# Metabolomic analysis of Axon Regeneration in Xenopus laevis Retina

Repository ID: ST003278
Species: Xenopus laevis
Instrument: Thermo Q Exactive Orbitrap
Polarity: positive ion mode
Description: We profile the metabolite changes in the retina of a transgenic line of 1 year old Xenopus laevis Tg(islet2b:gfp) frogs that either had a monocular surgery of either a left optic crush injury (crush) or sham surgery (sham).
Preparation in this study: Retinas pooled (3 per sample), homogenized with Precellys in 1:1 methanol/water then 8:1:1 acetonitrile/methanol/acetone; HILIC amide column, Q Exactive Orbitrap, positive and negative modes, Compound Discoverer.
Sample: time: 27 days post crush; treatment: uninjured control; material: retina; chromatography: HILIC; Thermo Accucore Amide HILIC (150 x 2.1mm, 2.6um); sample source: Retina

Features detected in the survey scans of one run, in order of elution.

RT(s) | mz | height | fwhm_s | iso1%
51 | 318.278 | 1.1e6 | 4 | 25
51 | 493.312 | 1.1e6 | 4 | 28
51 | 537.338 | 1.0e6 | 4 | 17
51 | 620.434 | 1.0e6 | 4 | 38
51 | 270.278 | 1.0e6 | 4 | 14
51 | 409.182 | 1.0e6 | 4 | 15
51 | 299.120 | 1.0e6 | 4 | -
51 | 371.091 | 9.9e5 | 4 | -
51 | 522.317 | 9.8e5 | 4 | -
51 | 125.107 | 9.8e5 | 4 | -
51 | 118.086 | 9.8e5 | 4 | -
51 | 331.208 | 9.8e5 | 4 | -
51 | 393.208 | 9.8e5 | 4 | 20
51 | 631.299 | 9.6e5 | 4 | 25
51 | 654.395 | 9.6e5 | 4 | -
51 | 394.351 | 9.4e5 | 4 | -
51 | 587.273 | 9.3e5 | 4 | 28
51 | 597.338 | 9.3e5 | 4 | 42
51 | 432.279 | 9.2e5 | 4 | 21
51 | 342.101 | 9.1e5 | 5 | 22
51 | 118.123 | 9.1e5 | 4 | -
51 | 87.092 | 9.1e5 | 4 | -
51 | 399.249 | 9.0e5 | 4 | 19
51 | 443.333 | 9.0e5 | 5 | 14
51 | 553.312 | 9.0e5 | 4 | -
51 | 527.273 | 8.9e5 | 4 | 32
51 | 398.240 | 8.9e5 | 5 | 15
51 | 81.045 | 8.6e5 | 7 | -
51 | 103.095 | 8.5e5 | 7 | -
51 | 321.130 | 8.1e5 | 4 | 17
51 | 139.123 | 8.0e5 | 4 | -
51 | 314.304 | 7.9e5 | 4 | 23
51 | 641.364 | 7.9e5 | 4 | 29
51 | 348.325 | 7.9e5 | 4 | -
51 | 449.347 | 7.6e5 | 4 | -
51 | 483.247 | 7.6e5 | 4 | 28
51 | 116.107 | 7.5e5 | 4 | -
51 | 708.509 | 7.3e5 | 4 | 40
51 | 277.104 | 7.2e5 | 4 | -
51 | 102.128 | 7.2e5 | 4 | -
51 | 141.138 | 7.1e5 | 4 | -
51 | 449.286 | 7.1e5 | 4 | 43
51 | 438.377 | 7.1e5 | 5 | 41
51 | 478.291 | 6.9e5 | 4 | -
51 | 664.461 | 6.8e5 | 4 | 34
51 | 179.063 | 6.8e5 | 5 | -
51 | 675.325 | 6.7e5 | 4 | -
51 | 453.208 | 6.6e5 | 4 | 10
51 | 444.330 | 6.6e5 | 4 | 37
51 | 476.305 | 6.6e5 | 4 | 20
51 | 509.286 | 6.5e5 | 4 | 30
51 | 685.390 | 6.5e5 | 4 | -
51 | 146.980 | 6.5e5 | 5 | -
51 | 415.301 | 6.4e5 | 5 | 23
51 | 153.138 | 6.4e5 | 4 | -
51 | 482.403 | 6.3e5 | 5 | 30
51 | 698.422 | 6.2e5 | 4 | 37
51 | 212.149 | 6.1e5 | 4 | -
51 | 429.317 | 6.1e5 | 5 | 24
51 | 581.364 | 6.1e5 | 4 | -
51 | 399.307 | 6.1e5 | 5 | -
51 | 219.094 | 6.1e5 | 5 | -
51 | 366.320 | 6.0e5 | 4 | -
51 | 114.111 | 6.0e5 | 4 | -
51 | 424.362 | 6.0e5 | 4 | -
51 | 526.357 | 5.9e5 | 4 | -
51 | 123.079 | 5.9e5 | 3 | -
51 | 437.234 | 5.9e5 | 4 | -
51 | 366.291 | 5.8e5 | 4 | -
51 | 571.299 | 5.8e5 | 4 | 25
51 | 543.247 | 5.7e5 | 4 | 28
51 | 680.478 | 5.7e5 | 4 | 49
51 | 410.346 | 5.6e5 | 4 | -
51 | 380.336 | 5.5e5 | 4 | -
51 | 268.211 | 5.5e5 | 5 | -
51 | 387.086 | 5.4e5 | 4 | -
51 | 867.522 | 5.4e5 | 4 | 76
51 | 405.260 | 5.4e5 | 4 | -
51 | 368.424 | 5.4e5 | 4 | -
51 | 330.314 | 5.4e5 | 4 | -
51 | 121.016 | 5.3e5 | 7 | -
51 | 301.074 | 5.3e5 | 5 | -
51 | 313.320 | 5.3e5 | 4 | -
51 | 736.540 | 5.2e5 | 3 | -
51 | 119.118 | 5.1e5 | 5 | -
51 | 81.988 | 5.1e5 | 6 | -
51 | 100.112 | 5.0e5 | 4 | -
51 | 285.327 | 5.0e5 | 5 | -
51 | 203.175 | 5.0e5 | 4 | -
51 | 302.283 | 4.9e5 | 4 | -
51 | 195.122 | 4.9e5 | 5 | -
51 | 391.192 | 4.8e5 | 4 | -
51 | 708.487 | 4.8e5 | 4 | 29
51 | 242.283 | 4.8e5 | 4 | -
51 | 719.351 | 4.7e5 | 4 | 48
51 | 155.144 | 4.7e5 | 4 | -
51 | 285.289 | 4.6e5 | 4 | -
51 | 479.357 | 4.6e5 | 4 | -
51 | 499.220 | 4.5e5 | 4 | -
51 | 615.325 | 4.5e5 | 4 | -
51 | 540.372 | 4.4e5 | 4 | -
51 | 371.275 | 4.4e5 | 5 | -
51 | 625.390 | 4.3e5 | 4 | -
51 | 111.092 | 4.3e5 | 4 | -
51 | 91.054 | 4.2e5 | 3 | -
51 | 400.304 | 4.2e5 | 5 | -
51 | 308.242 | 4.2e5 | 5 | -
51 | 385.291 | 4.2e5 | 5 | -
51 | 468.388 | 4.2e5 | 5 | -
51 | 342.335 | 4.1e5 | 4 | -
51 | 444.307 | 4.1e5 | 7 | -
51 | 439.221 | 4.1e5 | 4 | -
51 | 495.089 | 4.1e5 | 4 | -
51 | 374.340 | 4.1e5 | 4 | -
51 | 233.078 | 4.0e5 | 5 | -
51 | 272.294 | 3.9e5 | 4 | -
51 | 208.117 | 3.9e5 | 5 | -
51 | 405.052 | 3.9e5 | 4 | -
51 | 659.581 | 3.8e5 | 4 | -
51 | 659.351 | 3.8e5 | 4 | -
51 | 414.214 | 3.8e5 | 4 | -
51 | 280.299 | 3.7e5 | 4 | -
51 | 465.260 | 3.6e5 | 4 | -
51 | 352.304 | 3.6e5 | 4 | -
51 | 742.447 | 3.5e5 | 5 | 38
51 | 245.110 | 3.5e5 | 4 | -
51 | 326.252 | 3.5e5 | 4 | -
51 | 160.133 | 3.4e5 | 4 | -
51 | 520.331 | 3.4e5 | 5 | -
51 | 172.169 | 3.4e5 | 4 | -
51 | 434.311 | 3.4e5 | 5 | -
51 | 127.123 | 3.3e5 | 4 | -
51 | 144.138 | 3.3e5 | 5 | -
51 | 497.234 | 3.2e5 | 4 | -
51 | 164.040 | 3.2e5 | 5 | -
51 | 461.347 | 3.2e5 | 4 | -
51 | 299.305 | 3.2e5 | 5 | -
51 | 196.205 | 3.2e5 | 10 | -
51 | 254.283 | 3.2e5 | 4 | -
51 | 557.177 | 3.2e5 | 9 | -
51 | 271.273 | 3.1e5 | 4 | -
51 | 251.184 | 3.0e5 | 5 | -
51 | 946.773 | 3.0e5 | 4 | -
51 | 242.247 | 3.0e5 | 3 | -
51 | 158.153 | 3.0e5 | 4 | -
51 | 206.078 | 2.9e5 | 4 | -
51 | 786.474 | 2.9e5 | 3 | -
51 | 258.278 | 2.9e5 | 5 | -
51 | 108.081 | 2.9e5 | 3 | -
51 | 481.260 | 2.8e5 | 4 | -
51 | 214.216 | 2.8e5 | 4 | -
51 | 547.359 | 2.8e5 | 5 | -
51 | 338.260 | 2.8e5 | 9 | -
51 | 434.265 | 2.8e5 | 4 | -
51 | 228.231 | 2.8e5 | 5 | -
51 | 328.320 | 2.8e5 | 5 | -
51 | 186.185 | 2.7e5 | 4 | -
51 | 656.392 | 2.7e5 | 4 | -
51 | 479.094 | 2.7e5 | 4 | -
51 | 677.322 | 2.7e5 | 7 | -
51 | 729.416 | 2.7e5 | 4 | -
51 | 524.314 | 2.7e5 | 4 | -
51 | 270.314 | 2.6e5 | 4 | -
51 | 703.377 | 2.6e5 | 6 | -
51 | 531.312 | 2.6e5 | 3 | -
53 | 437.192 | 1.3e6 | 6 | -
53 | 173.107 | 5.1e5 | 6 | -
53 | 498.398 | 5.0e5 | 6 | -
53 | 526.429 | 4.8e5 | 7 | 33
53 | 484.383 | 4.6e5 | 6 | -
53 | 454.372 | 4.1e5 | 6 | -
53 | 440.357 | 3.1e5 | 6 | -
53 | 547.380 | 2.8e5 | 6 | -
53 | 421.231 | 2.6e5 | 6 | -
57 | 337.145 | 2.5e6 | 4 | 20
57 | 437.192 | 2.4e6 | 4 | 23
57 | 144.982 | 1.8e6 | 6 | -
57 | 473.263 | 1.2e6 | 6 | 29
57 | 296.294 | 1.1e6 | 4 | -
57 | 118.086 | 1.1e6 | 4 | -
57 | 301.074 | 1.1e6 | 4 | -
57 | 132.102 | 1.0e6 | 4 | -
57 | 321.130 | 9.7e5 | 6 | -
57 | 587.273 | 9.0e5 | 4 | -
57 | 414.214 | 7.8e5 | 4 | 25
57 | 153.138 | 7.5e5 | 4 | -
57 | 119.118 | 7.4e5 | 6 | -
57 | 454.169 | 7.1e5 | 4 | -
57 | 475.301 | 6.5e5 | 4 | -
57 | 203.175 | 6.3e5 | 4 | -
57 | 516.294 | 6.3e5 | 4 | 32
57 | 195.122 | 6.3e5 | 4 | -
57 | 208.117 | 6.1e5 | 7 | -
57 | 461.347 | 6.1e5 | 4 | -
57 | 308.027 | 5.0e5 | 4 | -
57 | 320.294 | 5.0e5 | 4 | -
57 | 297.105 | 4.8e5 | 6 | -
57 | 160.133 | 4.5e5 | 4 | -
57 | 415.210 | 4.2e5 | 7 | -
57 | 391.192 | 4.2e5 | 7 | -
